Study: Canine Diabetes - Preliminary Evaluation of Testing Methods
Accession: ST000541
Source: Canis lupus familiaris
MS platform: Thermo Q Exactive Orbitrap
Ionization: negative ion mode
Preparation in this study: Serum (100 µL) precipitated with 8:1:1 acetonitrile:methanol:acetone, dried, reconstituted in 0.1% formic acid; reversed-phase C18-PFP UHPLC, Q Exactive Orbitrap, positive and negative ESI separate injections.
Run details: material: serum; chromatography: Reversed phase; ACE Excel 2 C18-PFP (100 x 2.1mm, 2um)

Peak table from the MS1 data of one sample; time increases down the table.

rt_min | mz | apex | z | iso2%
0.65 | 795.8378 | 3.6e5 | - | -
0.65 | 232.9350 | 3.4e5 | - | -
0.65 | 128.9598 | 2.9e5 | - | -
0.65 | 727.8501 | 2.8e5 | - | -
0.65 | 829.8323 | 2.8e5 | 1 | -
0.65 | 863.8246 | 2.7e5 | - | -
0.65 | 693.8571 | 2.7e5 | - | -
0.65 | 98.9556 | 1.4e5 | - | -
0.65 | 965.8052 | 1.4e5 | - | -
0.65 | 837.8191 | 1.1e5 | - | -
0.65 | 196.9470 | 9.3e4 | - | -
0.65 | 298.9063 | 9.1e4 | - | -
0.65 | 762.3466 | 8.7e4 | 2 | -
0.65 | 728.3514 | 7.9e4 | - | -
0.65 | 678.8165 | 7.8e4 | - | -
0.65 | 260.8732 | 7.8e4 | - | -
0.65 | 769.8335 | 7.6e4 | - | -
0.65 | 166.9432 | 7.2e4 | - | -
0.66 | 782.8325 | 5.3e5 | - | -
0.66 | 753.8536 | 4.0e5 | - | -
0.66 | 719.8594 | 3.4e5 | - | -
0.66 | 787.8453 | 3.1e5 | - | -
0.66 | 821.8418 | 2.8e5 | - | -
0.66 | 855.8335 | 2.4e5 | - | -
0.66 | 113.9809 | 1.4e5 | - | -
0.66 | 244.8881 | 4.6e5 | - | -
0.66 | 304.9037 | 4.0e5 | - | -
0.66 | 236.9162 | 3.4e5 | - | -
0.66 | 312.8767 | 3.1e5 | - | -
0.66 | 584.8211 | 2.1e5 | - | -
0.66 | 616.7705 | 4.7e5 | - | -
0.66 | 146.9468 | 4.6e5 | - | -
0.66 | 368.8717 | 3.2e5 | - | -
0.66 | 154.9188 | 2.1e5 | - | -
0.66 | 176.9007 | 1.9e5 | - | -
0.66 | 148.9437 | 1.7e5 | - | -
0.66 | 226.8873 | 1.3e5 | - | -
0.66 | 236.8564 | 1.1e5 | - | -
0.67 | 484.7896 | 5.7e5 | - | -
0.67 | 538.7540 | 5.5e5 | - | -
0.67 | 542.7482 | 5.4e5 | - | -
0.67 | 610.7354 | 4.9e5 | - | -
0.67 | 426.8307 | 4.7e5 | - | -
0.67 | 666.6978 | 4.4e5 | - | -
0.67 | 676.7266 | 4.3e5 | - | -
0.67 | 552.7774 | 3.9e5 | - | -
0.67 | 726.6540 | 2.0e5 | - | -
0.67 | 284.8459 | 1.9e5 | - | -
0.67 | 234.8593 | 1.8e5 | - | -
0.67 | 592.6746 | 5.0e5 | - | -
0.67 | 528.7257 | 4.3e5 | - | -
0.67 | 658.6659 | 4.1e5 | - | -
0.67 | 656.6696 | 3.9e5 | - | -
0.67 | 596.7134 | 3.9e5 | - | -
0.67 | 586.6861 | 3.0e5 | - | -
0.67 | 534.7158 | 2.7e5 | - | -
0.67 | 716.6246 | 2.5e5 | - | -
0.67 | 544.7463 | 2.1e5 | - | -
0.67 | 602.7046 | 2.0e5 | - | -
0.67 | 660.6651 | 1.6e5 | - | -
0.67 | 418.7990 | 1.6e5 | - | -
0.67 | 556.7264 | 1.2e5 | - | -
0.67 | 774.5842 | 1.1e5 | - | -
0.67 | 832.5409 | 9.5e4 | - | -
0.67 | 648.6374 | 4.8e5 | - | -
0.67 | 646.6407 | 4.3e5 | - | -
0.67 | 350.8112 | 3.5e5 | - | -
0.67 | 584.6444 | 3.2e5 | - | -
0.67 | 292.8522 | 2.9e5 | - | -
0.67 | 476.7580 | 2.6e5 | - | -
0.67 | 706.5979 | 2.3e5 | - | -
0.67 | 822.5146 | 2.0e5 | - | -
0.67 | 708.5930 | 1.8e5 | - | -
0.67 | 704.5978 | 1.8e5 | - | -
0.67 | 643.6231 | 1.6e5 | - | -
0.67 | 613.6446 | 1.5e5 | - | -
0.67 | 556.6838 | 1.4e5 | - | -
0.67 | 468.7259 | 1.3e5 | - | -
0.67 | 555.6850 | 1.3e5 | - | -
0.67 | 716.5176 | 1.2e5 | - | -
0.68 | 638.6087 | 5.5e5 | 1 | 73
0.68 | 518.6981 | 4.5e5 | - | -
0.68 | 576.6578 | 3.9e5 | - | -
0.68 | 408.7697 | 3.6e5 | - | -
0.68 | 213.0856 | 3.1e5 | - | -
0.68 | 626.5835 | 3.0e5 | - | -
0.68 | 650.6357 | 2.8e5 | - | -
0.68 | 658.5590 | 2.5e5 | - | -
0.68 | 657.5588 | 2.3e5 | - | -
0.68 | 756.5232 | 2.3e5 | - | -
0.68 | 663.5722 | 2.2e5 | - | -
0.68 | 690.5359 | 2.0e5 | - | -
0.68 | 609.6280 | 1.8e5 | - | -
0.68 | 158.9785 | 1.7e5 | - | -
0.68 | 600.6032 | 1.6e5 | - | -
0.68 | 610.6285 | 1.5e5 | - | -
0.68 | 614.6416 | 1.4e5 | - | -
0.68 | 526.6837 | 1.4e5 | - | -
0.68 | 585.6635 | 1.4e5 | - | -
0.68 | 683.5187 | 1.4e5 | - | -
0.68 | 551.6701 | 1.2e5 | - | -
0.68 | 764.5534 | 1.0e5 | - | -
0.68 | 673.5988 | 1.0e5 | - | -
0.68 | 701.5825 | 8.7e4 | - | -
0.68 | 721.5290 | 8.6e4 | - | -
0.68 | 487.6979 | 8.0e4 | - | -
0.68 | 398.7410 | 6.5e5 | - | -
0.68 | 524.6873 | 5.4e5 | - | -
0.68 | 806.4549 | 4.8e5 | - | -
0.68 | 696.5689 | 3.7e5 | 1 | 76
0.68 | 566.6265 | 3.5e5 | - | -
0.68 | 814.4821 | 3.2e5 | 1 | 73
0.68 | 605.6124 | 2.1e5 | - | -
0.68 | 687.5355 | 2.0e5 | - | -
0.68 | 624.5622 | 2.0e5 | - | -
0.68 | 824.5082 | 1.9e5 | - | -
0.68 | 575.6347 | 1.8e5 | - | -
0.68 | 632.5776 | 1.6e5 | - | -
0.68 | 668.5862 | 1.5e5 | - | -
0.68 | 625.5616 | 1.5e5 | - | -
0.68 | 576.6122 | 1.4e5 | - | -
0.68 | 647.5298 | 1.3e5 | - | -
0.68 | 617.5517 | 1.3e5 | - | -
0.68 | 593.5856 | 1.3e5 | - | -
0.68 | 766.5498 | 1.1e5 | - | -
0.68 | 612.6452 | 8.8e4 | - | -
0.68 | 594.6702 | 8.3e4 | - | -
0.68 | 804.4547 | 6.3e5 | - | -
0.68 | 802.4584 | 5.4e5 | - | -
0.68 | 628.5793 | 5.1e5 | - | -
0.68 | 574.6155 | 4.8e5 | - | -
0.68 | 630.5774 | 4.1e5 | - | -
0.68 | 688.5351 | 3.8e5 | - | -
0.68 | 458.6966 | 3.7e5 | - | -
0.68 | 820.4230 | 2.6e5 | - | -
0.68 | 652.5390 | 2.0e5 | - | -
0.68 | 808.4573 | 1.9e5 | - | -
0.68 | 599.5991 | 1.9e5 | - | -
0.68 | 659.5527 | 1.8e5 | - | -
0.68 | 595.5836 | 1.7e5 | 1 | -
0.68 | 517.6761 | 1.7e5 | - | -
0.68 | 612.5989 | 1.6e5 | - | -
0.68 | 810.4811 | 1.5e5 | - | -
0.68 | 754.5272 | 1.5e5 | - | -
0.68 | 662.5715 | 1.5e5 | - | -
0.68 | 515.6793 | 1.4e5 | - | -
0.68 | 744.4949 | 1.4e5 | - | -
0.68 | 547.6536 | 1.4e5 | - | -
0.68 | 518.6513 | 1.4e5 | - | -
0.68 | 541.6404 | 1.3e5 | - | -
0.68 | 654.5348 | 1.2e5 | - | -
0.68 | 715.5168 | 1.2e5 | - | -
0.68 | 505.6507 | 1.2e5 | - | -
0.68 | 864.4045 | 8.1e4 | - | -
0.68 | 661.5252 | 7.5e4 | - | -
0.68 | 586.6398 | 7.4e4 | - | -
0.69 | 586.5945 | 5.8e5 | - | -
0.69 | 636.6130 | 3.2e5 | 1 | -
0.69 | 526.6380 | 2.6e5 | - | -
0.69 | 472.6753 | 2.5e5 | - | -
0.69 | 604.6133 | 2.1e5 | - | -
0.69 | 414.7157 | 1.9e5 | - | -
0.69 | 653.5413 | 1.7e5 | - | -
0.69 | 604.5670 | 1.7e5 | - | -
0.69 | 627.5829 | 1.6e5 | - | -
0.69 | 545.6571 | 1.5e5 | - | -
0.69 | 623.5639 | 1.5e5 | - | -
0.69 | 646.5440 | 1.4e5 | - | -
0.69 | 546.6545 | 1.3e5 | - | -
0.69 | 590.5841 | 1.3e5 | - | -
0.69 | 219.8775 | 1.3e5 | - | -
0.69 | 872.4371 | 1.3e5 | - | -
0.69 | 592.5854 | 1.2e5 | - | -
0.69 | 607.6314 | 1.1e5 | - | -
0.69 | 655.5405 | 1.0e5 | - | -
0.69 | 347.8202 | 1.0e5 | - | -
0.69 | 583.6648 | 1.0e5 | - | -
0.69 | 618.6134 | 9.3e4 | - | -
0.69 | 230.8107 | 9.0e4 | - | -
0.69 | 274.7920 | 5.8e5 | - | -
0.69 | 468.6798 | 5.3e5 | - | -
0.69 | 288.7691 | 4.6e5 | - | -
0.69 | 686.5393 | 3.9e5 | - | -
0.69 | 412.7180 | 3.6e5 | - | -
0.69 | 812.4865 | 2.9e5 | - | -
0.69 | 538.6654 | 2.4e5 | - | -
0.69 | 633.5932 | 2.3e5 | - | -
0.69 | 746.4942 | 1.8e5 | - | -
0.69 | 603.6150 | 1.7e5 | - | -
0.69 | 565.6064 | 1.6e5 | - | -
0.69 | 507.6476 | 1.6e5 | - | -
0.69 | 578.6087 | 1.5e5 | - | -
0.69 | 572.5725 | 1.2e5 | - | -
0.69 | 582.6013 | 1.0e5 | - | -
0.69 | 470.6771 | 5.2e5 | - | -
0.69 | 236.8451 | 4.9e5 | - | -
0.69 | 350.7650 | 4.2e5 | - | -
0.69 | 172.0227 | 4.2e5 | - | -
0.69 | 478.7083 | 4.2e5 | - | -
0.69 | 584.5968 | 3.8e5 | - | -
0.69 | 508.6706 | 3.6e5 | - | -
0.69 | 528.6362 | 3.2e5 | - | -
0.69 | 516.6548 | 2.7e5 | - | -
0.69 | 822.4207 | 2.6e5 | - | -
0.69 | 629.5787 | 2.4e5 | - | -
0.69 | 530.6346 | 2.3e5 | - | -
0.69 | 694.5716 | 2.0e5 | - | -
0.69 | 466.6829 | 2.0e5 | - | -
0.69 | 818.4233 | 1.9e5 | - | -
0.69 | 800.4569 | 1.9e5 | - | -
0.69 | 828.4572 | 1.9e5 | - | -
0.69 | 342.7790 | 1.9e5 | - | -
0.69 | 594.5832 | 1.8e5 | - | -
0.69 | 671.5571 | 1.7e5 | - | -
0.69 | 601.5976 | 1.6e5 | - | -
0.69 | 832.4507 | 1.5e5 | - | -
0.69 | 667.5900 | 1.5e5 | - | -
0.69 | 862.4067 | 1.4e5 | - | -
0.69 | 656.5727 | 1.4e5 | - | -
0.69 | 540.6608 | 1.3e5 | - | -
0.69 | 614.5985 | 1.3e5 | - | -
0.69 | 644.5531 | 1.3e5 | - | -
0.69 | 602.6140 | 1.2e5 | - | -
0.69 | 651.5464 | 1.1e5 | - | -
0.69 | 345.8234 | 7.7e4 | - | -
0.70 | 164.9095 | 5.6e5 | - | -
0.70 | 234.8481 | 4.9e5 | - | -
0.70 | 362.7910 | 4.8e5 | - | -
0.70 | 354.7596 | 4.8e5 | - | -
0.70 | 410.7211 | 4.1e5 | - | -
0.70 | 596.6232 | 4.0e5 | - | -
0.70 | 480.7068 | 3.7e5 | - | -
0.70 | 588.5939 | 3.7e5 | - | -
0.70 | 360.7939 | 3.4e5 | - | -
0.70 | 476.7117 | 2.6e5 | - | -
0.70 | 830.4540 | 2.0e5 | - | -
0.70 | 238.8423 | 2.0e5 | - | -
0.70 | 306.8299 | 1.9e5 | - | -
0.70 | 298.7979 | 1.8e5 | - | -
0.70 | 606.6531 | 1.8e5 | - | -
0.70 | 400.7380 | 1.7e5 | - | -
0.70 | 548.6935 | 1.6e5 | - | -
0.70 | 654.5834 | 1.5e5 | - | -
0.70 | 702.5120 | 1.4e5 | - | -
0.70 | 608.6385 | 1.3e5 | - | -
0.70 | 486.7405 | 1.3e5 | - | -
0.70 | 704.5066 | 1.3e5 | - | -
0.70 | 602.5687 | 1.2e5 | - | -
0.70 | 622.6287 | 1.0e5 | - | -
0.70 | 424.7446 | 9.2e4 | - | -
0.70 | 554.6411 | 7.7e4 | - | -
0.70 | 680.5871 | 7.5e4 | - | -
0.70 | 302.8351 | 5.9e5 | - | -
0.70 | 304.8324 | 5.6e5 | - | -
0.70 | 420.7501 | 3.7e5 | - | -
0.70 | 594.6259 | 3.6e5 | - | -
0.70 | 422.7471 | 2.9e5 | - | -
0.70 | 244.8766 | 2.9e5 | - | -
0.70 | 364.7884 | 2.6e5 | - | -
0.70 | 536.6669 | 2.4e5 | - | -
0.70 | 598.6223 | 2.4e5 | - | -
0.70 | 430.7787 | 2.2e5 | - | -
0.70 | 408.7249 | 2.2e5 | - | -
0.70 | 246.8737 | 2.0e5 | - | -
0.70 | 604.6559 | 1.9e5 | - | -
0.70 | 372.8197 | 1.9e5 | - | -
0.70 | 546.6961 | 1.8e5 | - | -
0.70 | 490.7350 | 1.7e5 | - | -
0.70 | 356.7565 | 1.6e5 | - | -
0.70 | 836.4004 | 1.5e5 | - | -
0.70 | 370.8229 | 1.4e5 | - | -
0.70 | 199.0336 | 1.3e5 | - | -
0.70 | 607.5861 | 8.2e4 | - | -
0.70 | 488.7375 | 2.3e5 | - | -
0.70 | 128.9597 | 2.2e5 | - | -
0.70 | 146.9064 | 2.1e5 | - | -
0.70 | 312.8641 | 1.9e5 | - | -
0.70 | 428.7819 | 1.6e5 | - | -
0.70 | 120.9279 | 1.5e5 | - | -
0.70 | 226.8869 | 9.5e4 | - | -
0.70 | 191.9950 | 5.8e5 | - | -
0.70 | 85.0290 | 5.7e5 | - | -
0.70 | 146.9468 | 4.2e5 | - | -
0.70 | 161.9940 | 3.1e5 | - | -
0.70 | 140.8726 | 2.1e5 | - | -
0.71 | 125.0245 | 5.8e5 | - | -
0.71 | 334.1260 | 4.7e5 | - | -
0.71 | 100.0038 | 3.6e5 | - | -
0.71 | 176.0097 | 3.5e5 | - | -
0.71 | 616.5532 | 2.6e5 | - | -
0.71 | 650.5264 | 1.5e5 | - | -
0.71 | 626.5354 | 1.2e5 | - | -
0.71 | 402.6895 | 6.4e5 | - | -
0.71 | 498.6385 | 6.3e5 | - | -
0.71 | 448.6679 | 5.9e5 | - | -
0.71 | 678.5055 | 5.8e5 | - | -
0.71 | 520.6038 | 5.6e5 | - | -
0.71 | 578.5627 | 5.5e5 | - | -
0.71 | 576.5657 | 5.3e5 | - | -
0.71 | 622.5444 | 4.9e5 | - | -
0.71 | 340.7367 | 4.9e5 | - | -
0.71 | 810.3947 | 4.8e5 | - | -
0.71 | 790.4271 | 4.7e5 | - | -
0.71 | 390.7092 | 4.4e5 | - | -
0.71 | 556.5971 | 4.4e5 | - | -
0.71 | 518.6072 | 4.2e5 | - | -
0.71 | 680.5028 | 3.9e5 | - | -
0.71 | 574.5680 | 3.7e5 | - | -
0.71 | 132.8679 | 3.6e5 | - | -
0.71 | 458.6511 | 3.6e5 | - | -
0.71 | 134.8655 | 3.3e5 | - | -
0.71 | 674.5118 | 3.2e5 | - | -
0.71 | 508.6230 | 3.1e5 | - | -
0.71 | 589.5705 | 3.0e5 | - | -
0.71 | 566.5816 | 2.8e5 | - | -
0.71 | 800.4115 | 2.8e5 | - | -
0.71 | 404.6863 | 2.7e5 | - | -
0.71 | 190.0387 | 2.1e5 | - | -
0.71 | 591.5682 | 2.1e5 | - | -
0.71 | 636.5203 | 2.0e5 | - | -
0.71 | 522.5998 | 1.9e5 | - | -
0.71 | 456.6543 | 1.8e5 | - | -
0.71 | 398.6956 | 1.8e5 | - | -
0.71 | 628.5335 | 1.6e5 | - | -
0.71 | 734.4665 | 1.2e5 | - | -
0.71 | 676.5085 | 6.1e5 | - | -
0.71 | 400.6920 | 4.6e5 | - | -
0.71 | 228.8134 | 4.1e5 | - | -
0.71 | 346.7276 | 2.6e5 | - | -
0.71 | 808.3988 | 2.5e5 | - | -
0.71 | 591.6711 | 2.5e5 | - | -
0.71 | 473.6532 | 2.4e5 | - | -
0.71 | 124.9244 | 1.8e5 | - | -
0.72 | 224.8188 | 5.8e5 | - | -
0.72 | 156.8778 | 5.7e5 | - | -
0.72 | 496.8075 | 5.5e5 | - | -
0.72 | 417.7937 | 5.3e5 | - | -
0.72 | 332.7509 | 5.2e5 | - | -
0.72 | 332.9475 | 4.8e5 | - | -
0.72 | 413.8007 | 4.7e5 | - | -
0.72 | 473.7558 | 4.6e5 | - | -
0.72 | 475.7527 | 4.0e5 | - | -
0.72 | 234.9990 | 3.7e5 | - | -
0.72 | 471.7599 | 2.7e5 | - | -
0.72 | 531.7140 | 2.6e5 | - | -
0.72 | 231.0642 | 2.5e5 | - | -
0.72 | 126.9223 | 1.4e5 | - | -
0.72 | 166.8602 | 6.4e5 | - | -
0.72 | 148.0617 | 6.3e5 | - | -
0.72 | 301.8764 | 6.0e5 | - | -
0.72 | 494.8111 | 5.8e5 | - | -
0.72 | 436.8521 | 5.4e5 | - | -
0.72 | 330.9499 | 5.4e5 | - | -
0.72 | 376.8969 | 5.2e5 | - | -
0.72 | 249.9534 | 4.2e5 | - | -
0.72 | 434.8553 | 4.0e5 | - | -
0.72 | 170.8548 | 3.5e5 | - | -
0.72 | 384.9537 | 3.4e5 | - | -
0.72 | 289.0210 | 3.1e5 | - | -
0.72 | 125.0068 | 2.2e5 | - | -
0.72 | 146.0596 | 1.8e5 | - | -
0.72 | 157.0141 | 5.5e5 | - | -
0.72 | 338.9633 | 5.2e5 | - | -
0.72 | 283.0010 | 5.0e5 | - | -
0.72 | 328.9649 | 4.4e5 | - | -
0.72 | 160.0381 | 4.3e5 | - | -
0.72 | 211.0792 | 3.9e5 | - | -
0.72 | 322.9327 | 3.1e5 | - | -
0.73 | 357.1035 | 6.2e5 | - | -
0.73 | 271.0054 | 5.2e5 | - | -
0.73 | 341.0161 | 5.1e5 | - | -
0.73 | 127.0514 | 5.0e5 | - | -
0.73 | 233.0241 | 4.8e5 | - | -
0.73 | 79.9565 | 3.8e5 | - | -
0.73 | 111.0085 | 3.8e5 | - | -
0.73 | 254.0439 | 3.6e5 | - | -
0.73 | 231.0098 | 3.3e5 | - | -
0.73 | 391.0660 | 1.4e5 | - | -
0.73 | 127.0036 | 5.4e5 | - | -
0.73 | 285.0546 | 4.7e5 | - | -
0.73 | 357.0601 | 4.1e5 | - | -
0.73 | 395.0780 | 4.0e5 | - | -
0.73 | 186.9886 | 2.0e5 | - | -
0.73 | 185.0033 | 1.9e5 | - | -
0.73 | 197.9397 | 1.5e5 | - | -
0.73 | 130.9986 | 5.9e5 | - | -
0.73 | 157.0086 | 5.6e5 | - | -
0.73 | 141.0194 | 5.4e5 | - | -
0.73 | 146.9937 | 5.1e5 | - | -
0.73 | 247.0229 | 4.1e5 | - | -
0.73 | 375.0706 | 1.6e5 | - | -
0.74 | 183.0356 | 4.0e5 | - | -
0.74 | 132.0302 | 4.0e5 | - | -
0.74 | 167.0116 | 1.3e5 | - | -
0.74 | 261.0371 | 3.9e5 | - | -
0.74 | 275.0533 | 3.6e5 | - | -
0.74 | 216.1195 | 3.1e5 | - | -
0.74 | 86.0004 | 1.4e5 | - | -
0.74 | 243.0255 | 6.4e5 | - | -
0.74 | 555.1555 | 5.8e5 | - | -
